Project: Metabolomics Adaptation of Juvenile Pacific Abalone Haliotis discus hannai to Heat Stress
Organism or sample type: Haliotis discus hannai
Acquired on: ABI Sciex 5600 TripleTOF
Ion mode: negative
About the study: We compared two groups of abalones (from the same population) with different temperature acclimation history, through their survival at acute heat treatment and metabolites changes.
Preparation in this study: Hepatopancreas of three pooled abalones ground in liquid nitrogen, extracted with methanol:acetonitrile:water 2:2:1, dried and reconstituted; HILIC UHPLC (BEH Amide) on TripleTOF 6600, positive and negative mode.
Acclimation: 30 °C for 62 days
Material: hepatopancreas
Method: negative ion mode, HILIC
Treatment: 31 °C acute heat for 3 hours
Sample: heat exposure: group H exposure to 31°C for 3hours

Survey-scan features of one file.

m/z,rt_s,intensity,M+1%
608.349,180,4.3e3,-
369.107,180,3.4e3,-
560.262,180,3.3e3,-
227.213,180,3.0e3,-
447.280,180,2.5e3,-
284.282,180,2.5e3,-
293.190,180,2.4e3,-
713.513,180,2.0e3,-
644.390,180,1.7e3,-
283.064,181,9.7e3,-
261.151,181,9.0e3,-
794.421,181,9.0e3,43
693.373,181,5.1e3,-
294.064,181,4.1e3,-
538.378,181,3.7e3,-
286.065,181,3.3e3,-
737.295,181,2.1e3,-
233.166,181,2.0e3,-
199.814,181,1.8e3,-
199.180,181,1.8e3,-
192.968,181,1.7e3,-
258.086,181,1.6e3,-
476.300,182,1.4e4,19
524.325,182,6.6e3,27
283.278,182,6.0e3,-
607.318,182,4.3e3,-
360.179,182,4.1e3,-
157.131,182,3.4e3,-
240.075,182,2.8e3,-
150.001,182,2.7e3,-
135.901,182,2.3e3,-
161.053,182,1.7e3,-
134.901,182,1.6e4,-
141.987,182,1.5e4,-
304.969,182,6.9e3,-
136.898,182,5.7e3,-
95.938,182,4.6e3,-
314.990,182,4.2e3,-
593.303,182,3.9e3,-
510.266,182,3.7e3,-
338.938,182,2.6e3,-
476.960,182,2.5e3,113
615.286,182,2.3e3,-
599.335,182,2.1e3,-
624.347,182,1.8e3,-
238.087,182,1.6e3,-
253.106,183,8.9e3,-
353.133,183,4.4e3,21
193.081,183,4.3e3,-
251.091,183,4.2e3,-
195.820,183,3.2e3,-
636.384,183,1.5e3,-
472.271,184,9.7e3,22
197.818,184,4.0e3,-
182.939,184,2.5e3,-
495.081,184,2.0e3,-
143.114,184,1.8e3,-
450.286,185,1.2e4,25
284.104,185,6.6e3,-
254.025,185,4.9e3,-
259.025,185,2.5e3,-
286.100,185,2.3e3,-
439.287,185,2.0e3,-
437.371,185,1.6e3,-
616.359,185,3.6e3,-
256.248,185,2.2e3,-
219.856,185,2.1e3,-
371.140,185,1.9e3,-
516.301,185,1.8e3,30
257.831,185,1.8e3,-
169.842,185,1.7e3,-
229.167,186,7.3e3,14
132.873,186,5.4e3,-
400.157,186,1.7e3,-
255.834,186,1.7e3,-
148.048,186,1.6e3,-
188.101,187,4.8e3,-
220.013,187,3.1e3,-
126.910,188,2.8e3,-
433.124,188,1.7e3,-
411.355,188,1.6e3,-
624.347,188,3.1e3,-
223.040,188,1.9e3,-
200.139,188,1.8e3,-
636.383,188,1.5e3,-
121.035,189,2.8e3,13
522.274,189,2.3e3,30
151.046,189,1.8e3,-
126.036,189,1.8e3,-
240.049,189,1.5e3,-
344.235,189,1.4e3,26
259.027,190,1.9e3,-
596.387,190,1.7e3,35
138.026,190,1.5e3,-
367.146,190,1.4e3,-
143.078,191,9.8e3,-
180.042,191,7.5e3,-
193.081,191,6.6e3,-
258.057,191,4.4e3,-
575.341,191,4.3e3,-
293.165,191,3.0e3,-
139.014,191,2.2e3,-
133.057,191,2.1e3,-
253.105,191,1.9e3,-
223.087,191,9.8e3,-
243.147,191,5.7e3,-
221.007,191,1.9e3,-
224.093,191,1.8e3,-
746.316,191,1.8e3,59
141.023,192,5.6e3,-
478.257,192,3.4e3,-
355.145,192,3.3e3,14
382.166,192,3.2e3,-
173.021,192,2.6e3,-
359.033,192,2.0e3,28
229.119,193,2.5e3,-
247.052,193,1.8e3,-
277.169,194,6.8e3,19
313.133,194,5.1e3,-
375.010,194,2.7e3,-
315.130,194,1.7e3,-
280.977,194,1.5e4,4
285.196,194,4.9e3,-
340.151,194,1.5e3,-
226.095,195,5.7e3,-
181.009,197,1.5e3,-
515.354,197,6.1e3,-
575.341,197,4.3e3,34
748.332,197,2.0e3,46
245.151,197,1.6e3,-
550.307,198,4.6e3,30
178.080,198,4.3e3,-
275.118,198,4.2e3,-
386.142,198,3.9e3,18
753.507,198,3.3e3,-
287.084,198,1.9e3,-
213.124,199,1.2e4,-
254.047,199,6.2e3,-
169.132,199,3.2e3,-
313.229,199,2.0e3,-
151.120,199,1.5e3,-
411.129,200,1.7e4,19
438.148,200,9.1e3,21
243.184,200,9.0e3,13
435.173,200,8.0e3,22
865.467,200,3.7e3,43
241.084,200,2.4e3,-
733.405,200,2.2e3,-
265.132,200,3.8e3,-
182.022,200,3.3e3,-
459.268,200,1.5e3,28
240.110,201,2.5e3,-
215.150,201,2.2e3,-
76.973,201,1.8e3,-
461.231,202,1.6e3,32
662.366,203,2.4e3,-
550.308,203,3.5e3,30
261.042,203,3.3e3,-
474.152,203,2.0e3,-
352.069,204,3.3e3,-
325.047,204,3.2e3,-
289.070,204,2.3e3,-
252.101,204,2.1e3,-
275.023,204,1.9e3,-
124.977,204,1.8e3,-
841.228,205,1.1e4,32
508.257,205,8.2e3,25
108.025,205,6.6e3,-
633.156,205,6.0e3,26
573.138,205,5.7e3,18
194.058,205,4.8e3,-
660.348,205,4.7e3,44
847.247,205,4.3e3,33
825.256,205,4.3e3,67
571.163,205,3.0e3,-
449.193,205,2.7e3,-
224.034,205,2.6e3,-
1131.308,205,2.6e3,54
617.176,205,2.4e3,31
196.020,205,2.4e3,-
410.108,205,2.2e3,-
365.061,205,2.1e3,-
92.030,205,1.7e3,-
433.270,205,1.5e3,-
349.094,205,1.6e4,-
229.121,205,1.4e4,13
425.081,205,9.7e3,23
803.278,205,9.5e3,32
266.263,205,4.9e3,-
409.105,205,3.8e3,-
524.278,205,3.6e3,-
391.076,205,3.2e3,-
445.291,205,3.1e3,-
208.038,205,2.9e3,-
360.149,205,2.4e3,-
419.127,205,2.2e3,-
115.082,205,1.8e3,-
502.116,205,1.6e3,-
628.245,206,1.1e4,-
989.404,206,6.9e3,55
